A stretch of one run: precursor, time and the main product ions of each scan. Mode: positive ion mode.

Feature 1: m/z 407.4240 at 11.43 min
405.3152 : 3,
362.4251 : 2,
361.4096 : 25,
360.4248 : 100

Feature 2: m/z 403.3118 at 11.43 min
401.4400 : 17,
388.2562 : 15,
385.2975 : 54,
383.3012 : 16,
367.2798 : 13,
359.1668 : 15,
358.2881 : 100,
342.3219 : 21,
341.0562 : 39,
151.1589 : 11

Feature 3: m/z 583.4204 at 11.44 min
581.4956 : 18,
566.6278 : 8,
565.5480 : 41,
564.5244 : 100,
563.5931 : 14,
547.5934 : 4,
546.8896 : 6,
521.4727 : 10,
401.1562 : 4,
371.3771 : 4

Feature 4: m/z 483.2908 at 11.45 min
481.4483 : 23,
467.3955 : 14,
466.3974 : 27,
465.3454 : 100,
463.4846 : 16,
423.3815 : 28,
422.2977 : 13,
421.2742 : 39,
337.3087 : 50,
283.1695 : 15

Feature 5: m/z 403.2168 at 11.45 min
401.2829 : 17,
388.2888 : 16,
385.3875 : 58,
384.3724 : 19,
383.4711 : 23,
358.4229 : 100,
356.4209 : 13,
355.4221 : 14,
342.0535 : 11,
341.0048 : 59

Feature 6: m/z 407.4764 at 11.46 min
405.3558 : 2,
361.4176 : 23,
360.4009 : 100

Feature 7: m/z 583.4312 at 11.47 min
581.3768 : 11,
566.5593 : 7,
565.5618 : 40,
564.5286 : 100,
563.5584 : 11,
546.5364 : 11,
536.9171 : 6,
522.1342 : 6,
521.2772 : 9,
401.2028 : 5

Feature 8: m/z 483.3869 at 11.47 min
481.3243 : 30,
467.2798 : 14,
466.4373 : 27,
465.5175 : 100,
463.3270 : 18,
424.3249 : 10,
423.1966 : 31,
421.2789 : 30,
337.1440 : 34,
283.3355 : 12

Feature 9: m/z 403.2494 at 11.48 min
401.3510 : 21,
388.1591 : 9,
385.3662 : 29,
384.3156 : 9,
383.3144 : 20,
358.3784 : 100,
356.4075 : 10,
343.2538 : 13,
342.2005 : 13,
341.0456 : 55

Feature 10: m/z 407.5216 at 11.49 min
405.3007 : 3,
361.3369 : 24,
360.3864 : 100

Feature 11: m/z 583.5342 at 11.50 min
581.4651 : 20,
566.4704 : 9,
565.5701 : 37,
564.6201 : 100,
563.8757 : 24,
547.5376 : 11,
546.3713 : 11,
523.5231 : 15,
521.3239 : 8,
371.4566 : 6

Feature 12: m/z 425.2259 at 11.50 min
423.2749 : 41,
410.1382 : 78,
408.4625 : 38,
407.3538 : 95,
406.3448 : 52,
405.2469 : 62,
363.0704 : 20,
337.2462 : 100,
334.3401 : 22,
279.2006 : 27

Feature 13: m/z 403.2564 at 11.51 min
401.3600 : 37,
388.3427 : 24,
385.1940 : 64,
383.4102 : 26,
359.2920 : 13,
358.4203 : 100,
345.4008 : 13,
343.2246 : 13,
342.1492 : 13,
341.0484 : 49

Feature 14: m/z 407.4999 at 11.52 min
405.2251 : 3,
361.3935 : 25,
360.4049 : 100

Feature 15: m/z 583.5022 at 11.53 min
581.4854 : 10,
567.4330 : 5,
566.4434 : 10,
565.5266 : 32,
564.3033 : 100,
547.4467 : 9,
523.4299 : 6,
521.2335 : 8,
401.2922 : 6,
371.4224 : 6

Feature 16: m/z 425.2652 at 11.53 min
423.3633 : 40,
410.2421 : 55,
408.3523 : 26,
407.2866 : 46,
406.3842 : 32,
405.2438 : 35,
380.3039 : 34,
338.0323 : 16,
337.1002 : 100,
293.1299 : 13

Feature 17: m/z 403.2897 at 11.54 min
401.3910 : 24,
388.3275 : 15,
385.3285 : 34,
383.2809 : 15,
358.3938 : 100,
357.3482 : 14,
356.4225 : 10,
343.2090 : 16,
342.0873 : 10,
341.1156 : 30

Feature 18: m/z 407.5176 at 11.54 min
405.2744 : 4,
361.3949 : 22,
360.3454 : 100

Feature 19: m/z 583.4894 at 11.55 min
581.4557 : 17,
566.5415 : 11,
565.5256 : 44,
564.5117 : 100,
563.4531 : 10,
549.4515 : 7,
546.4073 : 8,
536.8510 : 6,
521.3085 : 8,
371.4534 : 9

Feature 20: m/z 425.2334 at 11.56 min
423.3032 : 34,
410.1801 : 45,
407.3837 : 71,
406.3103 : 26,
405.3499 : 61,
380.3556 : 28,
365.1673 : 27,
338.1926 : 29,
337.1068 : 100,
279.2024 : 24

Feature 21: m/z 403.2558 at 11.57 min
403.2573 : 100,
401.2928 : 11,
388.3062 : 10,
385.4418 : 48,
383.4735 : 12,
358.4380 : 70,
356.3775 : 8,
343.2068 : 13,
342.1177 : 9,
340.9593 : 41

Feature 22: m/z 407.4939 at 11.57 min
405.2966 : 3,
362.4069 : 3,
361.3659 : 23,
360.3881 : 100

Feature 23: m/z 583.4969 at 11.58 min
581.4041 : 22,
567.6160 : 6,
566.5457 : 11,
565.5179 : 35,
564.4836 : 100,
563.4131 : 12,
524.8734 : 7,
522.3495 : 10,
521.2684 : 6,
371.2639 : 8

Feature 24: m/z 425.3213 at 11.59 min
423.2704 : 33,
410.0831 : 31,
407.3585 : 40,
406.2807 : 23,
405.1648 : 32,
380.2085 : 18,
365.3325 : 15,
363.4096 : 12,
338.3678 : 22,
337.2052 : 100

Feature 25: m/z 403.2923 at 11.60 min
401.3931 : 28,
388.2490 : 18,
386.3253 : 11,
385.3501 : 59,
384.3457 : 15,
383.3497 : 35,
367.3398 : 13,
359.3546 : 19,
358.3956 : 100,
341.1523 : 36

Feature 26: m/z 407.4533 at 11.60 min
405.3007 : 2,
361.4264 : 21,
360.4125 : 100

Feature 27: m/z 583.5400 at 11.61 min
581.3839 : 23,
567.3463 : 8,
566.4102 : 10,
565.5274 : 31,
564.5754 : 100,
563.5974 : 13,
547.5267 : 8,
546.5895 : 10,
521.3679 : 9,
518.3663 : 7

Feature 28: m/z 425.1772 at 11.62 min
423.2138 : 18,
410.1006 : 21,
407.4901 : 31,
405.2735 : 32,
380.2017 : 10,
363.2085 : 8,
338.2483 : 12,
337.1866 : 100,
334.2912 : 13,
279.1817 : 14

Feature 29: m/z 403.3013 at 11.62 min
401.2516 : 36,
388.1985 : 11,
387.4586 : 15,
385.4027 : 41,
383.3806 : 19,
359.1846 : 17,
358.4043 : 100,
343.0609 : 25,
342.1429 : 24,
341.1400 : 74

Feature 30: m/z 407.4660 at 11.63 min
405.2980 : 3,
362.3864 : 3,
361.4297 : 22,
360.4140 : 100

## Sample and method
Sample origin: Halococcoides cellulosivorans
Mass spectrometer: LTQ XL
Study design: Intact polar lipids of halo(alkali)philic archaea from hypersaline lakes were profiled, one run per strain. The design is a survey of lipid composition across species, with no experimental treatment.
Material: archaeal biomass lipid extract
Setting: hypersaline lake isolate
Project: Lipidome of archaea From Hypersaline Lakes2
